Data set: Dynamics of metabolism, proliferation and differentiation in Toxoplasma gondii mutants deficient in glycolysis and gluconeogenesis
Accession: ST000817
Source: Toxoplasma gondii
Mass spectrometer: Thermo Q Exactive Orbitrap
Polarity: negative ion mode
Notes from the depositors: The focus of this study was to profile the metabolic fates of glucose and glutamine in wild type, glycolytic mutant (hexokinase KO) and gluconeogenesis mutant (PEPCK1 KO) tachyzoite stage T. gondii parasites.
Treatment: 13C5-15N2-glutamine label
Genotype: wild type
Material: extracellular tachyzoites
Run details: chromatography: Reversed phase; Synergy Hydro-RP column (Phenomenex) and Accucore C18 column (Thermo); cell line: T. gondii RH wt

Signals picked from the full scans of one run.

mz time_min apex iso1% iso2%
293.180 16.92 7.4e5 16 5
284.223 16.93 5.3e5 22 -
250.145 16.97 1.8e6 16 -
311.202 16.98 1.7e6 23 3
326.188 17.04 1.1e6 - -
249.150 17.08 2.2e6 - -
462.300 17.19 4.4e5 - -
490.303 17.25 3.3e6 - -
491.306 17.32 1.1e6 - -
794.952 17.38 9.5e5 - -
126.904 17.49 2.3e6 - -
158.071 17.49 7.4e5 - -
105.959 17.49 5.1e5 - -
493.301 17.49 4.1e5 - -
453.288 17.53 1.5e6 28 -
492.298 17.53 1.3e6 - -
615.370 17.53 5.0e5 49 -
134.894 17.58 1.8e6 - -
136.891 17.58 5.8e5 - -
183.934 17.60 8.7e5 - -
220.147 17.61 7.6e5 17 -
339.200 17.62 2.5e6 22 5
116.927 17.63 3.6e6 - -
169.833 17.64 7.0e5 - -
117.928 17.65 4.6e5 - -
115.920 17.70 3.5e6 - -
167.836 17.70 5.9e5 - -
116.920 17.70 4.1e5 - -
524.334 17.72 4.0e5 - -
144.922 17.76 1.4e6 - -
562.343 17.87 6.0e5 - -
844.949 17.92 7.2e5 - -
523.332 17.97 1.0e6 - -
576.359 18.03 4.0e5 - -
112.985 18.12 3.1e6 - -
248.961 18.13 5.7e5 5 -
861.551 18.13 4.1e5 - -
835.536 18.13 6.1e5 46 -
316.948 18.13 4.9e5 9 -
885.551 18.14 9.9e5 54 -
540.332 18.15 7.2e5 - -
566.348 18.20 1.6e6 - -
567.351 18.22 4.9e5 - -
599.321 18.22 6.6e5 - -
231.932 18.49 5.6e5 - -
168.835 18.50 6.4e5 - -
146.960 18.51 5.6e5 - -
170.832 18.52 1.0e6 - -
172.830 18.52 5.6e5 - -
164.926 18.53 5.5e5 - -
174.955 18.56 5.6e6 3 1
489.284 18.56 4.7e5 - -
136.862 18.56 4.2e5 - -
134.864 18.61 1.4e6 - -
132.867 18.61 1.4e6 - -
183.848 18.61 5.2e5 - -
